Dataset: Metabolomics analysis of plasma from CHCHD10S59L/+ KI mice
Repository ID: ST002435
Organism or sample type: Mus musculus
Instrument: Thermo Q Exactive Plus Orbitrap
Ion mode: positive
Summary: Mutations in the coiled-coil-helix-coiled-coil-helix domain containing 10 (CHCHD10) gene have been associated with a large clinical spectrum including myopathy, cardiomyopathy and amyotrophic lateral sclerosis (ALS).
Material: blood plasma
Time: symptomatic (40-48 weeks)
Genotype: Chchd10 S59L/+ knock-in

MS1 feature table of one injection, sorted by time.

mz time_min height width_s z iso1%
169.978 10.39 2.4e5 15 - -
73.029 10.39 2.0e5 2 - -
454.331 10.40 2.0e5 3 1 31
58.066 10.40 2.3e5 2 - -
130.050 10.41 3.8e5 7 - -
110.072 10.41 5.6e5 3 - -
309.130 10.43 2.3e5 23 - -
74.061 10.44 4.6e5 2 - -
550.315 10.44 4.3e5 4 1 31
536.336 10.44 4.2e5 4 - -
58.066 10.44 1.9e5 5 - -
276.120 10.45 6.2e5 4 1 13
133.106 10.45 4.5e5 5 - -
530.831 10.45 1.8e5 2 2 55
74.061 10.47 4.8e5 2 - -
132.066 10.47 2.7e5 1 - -
152.071 10.49 8.1e5 5 - -
120.102 10.49 4.2e5 3 - -
132.066 10.49 2.3e5 1 - -
197.090 10.50 1.3e6 4 - -
73.029 10.50 2.1e5 2 - -
129.066 10.50 5.5e5 4 - -
112.076 10.51 1.3e6 7 - -
102.092 10.51 4.6e5 80 - -
129.103 10.51 2.4e5 4 - -
219.098 10.52 4.7e5 4 1 10
74.061 10.53 4.6e5 4 - -
114.092 10.53 5.5e5 12 - -
335.075 10.53 2.1e5 4 - -
120.102 10.54 4.2e5 4 - -
118.074 10.54 1.9e5 3 - -
73.029 10.54 2.1e5 4 - -
132.066 10.55 2.6e5 6 - -
102.128 10.55 1.9e5 32 - -
74.061 10.56 4.6e5 2 - -
59.061 10.56 2.7e5 77 - -
261.145 10.57 3.8e5 3 1 15
74.061 10.58 4.7e5 4 - -
215.140 10.58 1.9e5 3 - -
138.055 10.61 8.6e5 2 - -
160.134 10.61 6.7e5 1 1 5
303.885 10.61 3.6e5 1 - -
128.951 10.61 2.5e5 12 - -
73.029 10.61 2.1e5 3 - -
86.061 10.61 6.5e5 24 - -
190.119 10.62 8.1e5 4 1 9
510.357 10.62 4.2e5 3 1 22
173.093 10.62 3.7e5 6 1 10
129.066 10.64 1.5e6 3 1 7
74.061 10.65 4.8e5 1 - -
257.125 10.65 2.8e5 4 1 11
512.336 10.65 3.0e5 4 1 23
139.988 10.70 4.5e5 47 - -
119.991 10.72 2.2e5 4 - -
74.061 10.72 4.6e5 5 - -
130.050 10.72 2.1e5 4 - -
86.061 10.73 6.3e5 3 1 8
160.037 10.74 2.4e5 3 - -
215.140 10.75 7.8e5 4 1 9
220.067 10.75 5.1e5 7 - -
61.041 10.75 6.7e5 13 - -
114.092 10.75 6.3e5 234 - -
141.066 10.75 4.9e5 6 - -
407.120 10.75 3.9e5 5 1 19
395.164 10.75 1.8e5 5 - -
115.087 10.76 1.1e6 5 1 7
74.061 10.76 4.8e5 2 - -
351.200 10.76 3.5e5 4 - -
158.093 10.76 2.8e5 4 - -
429.102 10.76 1.8e5 5 - -
114.055 10.76 1.1e6 3 - -
133.098 10.76 4.7e5 5 - -
404.111 10.77 5.2e5 4 1 21
177.100 10.77 4.8e5 5 - -
373.182 10.77 3.9e5 4 1 18
601.190 10.77 2.4e5 3 - -
142.050 10.77 2.4e5 7 - -
181.059 10.77 2.2e5 5 - -
521.107 10.77 1.8e5 5 - -
157.098 10.77 5.2e5 3 - -
130.098 10.77 4.4e5 5 - -
160.074 10.77 3.0e5 5 - -
199.082 10.77 2.3e5 4 - -
73.029 10.77 2.2e5 14 - -
97.077 10.78 2.1e5 3 - -
74.061 10.78 5.2e5 3 - -
552.331 10.78 2.9e5 5 1 34
102.128 10.81 2.0e5 256 - -
230.151 10.83 4.2e5 4 1 13
278.081 10.84 2.3e5 3 - -
474.289 10.86 1.9e5 2 2 38
74.061 10.86 5.1e5 7 - -
130.050 10.86 1.9e5 18 - -
130.159 10.87 3.2e5 152 - -
257.125 10.87 2.3e5 4 - -
178.087 10.89 8.2e5 4 1 11
73.029 10.94 2.0e5 5 - -
614.348 10.94 1.9e5 3 2 48
74.061 10.97 5.1e5 10 - -
249.109 10.98 2.4e5 4 - -
73.029 10.99 1.9e5 4 - -
230.159 11.01 8.3e5 35 - -
188.036 11.02 1.8e5 6 - -
149.027 11.04 3.8e5 6 1 6
294.130 11.07 1.1e6 3 1 10
104.071 11.07 3.1e5 17 - -
73.029 11.07 2.1e5 5 - -
367.993 11.08 4.1e5 17 1 12
302.020 11.09 3.3e5 14 - -
344.015 11.09 1.8e5 13 - -
114.067 11.12 5.7e5 40 1 6
73.029 11.12 2.1e5 2 - -
130.050 11.12 2.0e5 5 - -
182.986 11.13 1.8e5 32 - -
74.061 11.16 5.0e5 3 - -
73.029 11.16 2.1e5 14 - -
220.119 11.18 2.1e5 6 - -
74.061 11.19 5.3e5 10 - -
205.082 11.22 7.3e5 4 1 8
148.043 11.23 1.1e6 4 1 5
100.076 11.23 3.5e5 8 1 7
267.138 11.24 3.0e5 4 1 13
303.885 11.25 2.5e5 2 - -
128.951 11.25 2.1e5 12 - -
169.978 11.25 2.1e5 12 - -
236.939 11.26 2.3e5 21 - -
283.141 11.28 3.9e5 3 1 17
146.118 11.30 4.4e5 5 1 12
496.341 11.31 2.2e5 3 - -
309.193 11.33 2.3e5 4 - -
448.292 11.34 2.0e5 36 - -
440.242 11.34 4.8e5 4 1 24
74.061 11.34 4.5e5 4 - -
186.957 11.36 1.9e5 13 - -
217.155 11.38 1.3e6 3 1 11
120.102 11.38 4.5e5 56 - -
73.029 11.38 2.1e5 11 - -
130.050 11.41 3.1e5 2 - -
74.061 11.42 5.8e5 6 - -
100.076 11.42 4.3e5 20 - -
247.093 11.42 2.8e5 5 - -
309.130 11.42 1.9e5 13 - -
189.087 11.43 6.1e5 7 - -
84.045 11.43 2.6e5 58 - -
294.130 11.43 6.6e5 4 1 13
160.061 11.44 3.7e5 7 - -
102.056 11.44 3.1e5 43 - -
217.082 11.44 2.3e5 5 - -
381.875 11.45 4.4e5 4 - -
243.109 11.47 4.4e5 5 1 12
130.050 11.47 3.7e5 7 - -
187.072 11.47 2.0e5 6 - -
97.077 11.47 2.6e5 5 - -
104.071 11.48 3.1e5 34 - -
74.061 11.49 4.8e5 1 - -
152.071 11.51 5.5e5 5 1 9
178.087 11.51 2.5e5 6 1 12
70.066 11.52 4.6e5 101 - -
74.061 11.54 5.1e5 4 - -
112.076 11.55 6.5e5 137 - -
216.064 11.55 8.4e5 3 1 6
238.046 11.56 3.2e5 4 - -
204.124 11.57 7.4e5 4 1 11
120.102 11.57 4.0e5 99 - -
139.988 11.58 3.3e5 48 - -
496.341 11.58 1.9e5 2 - -
438.227 11.59 2.5e5 4 1 24
60.045 11.60 4.4e5 84 - -
74.061 11.62 5.2e5 4 - -
146.118 11.62 2.7e5 5 - -
124.087 11.63 4.4e5 91 - -
286.141 11.63 3.1e5 4 1 16
448.292 11.65 2.1e5 99 - -
442.222 11.66 7.5e5 3 1 20
139.098 11.66 3.3e5 4 - -
186.957 11.71 2.2e5 4 - -
236.939 11.71 2.2e5 32 - -
303.885 11.71 1.9e5 1 - -
74.061 11.75 5.1e5 13 - -
60.045 11.78 4.2e5 12 - -
73.029 11.80 2.0e5 11 - -
412.211 11.84 4.0e5 5 1 19
269.125 11.84 2.3e5 3 - -
104.071 11.86 3.1e5 25 - -
114.067 11.86 5.5e5 36 - -
74.061 11.86 5.0e5 3 - -
102.092 11.93 4.0e5 44 - -
74.061 11.94 5.6e5 22 - -
189.124 11.95 3.3e5 4 1 9
383.205 11.95 3.0e5 5 1 19
236.150 11.98 2.1e5 5 - -
60.045 11.99 4.0e5 7 - -
294.146 11.99 2.5e5 4 1 16
152.071 12.00 2.6e5 6 - -
241.155 12.03 1.0e6 45 - -
73.029 12.03 2.1e5 7 - -
276.120 12.07 9.9e5 4 - -
275.161 12.08 2.1e5 3 1 14
280.264 12.08 1.9e5 2 - -
229.130 12.09 3.1e5 5 - -
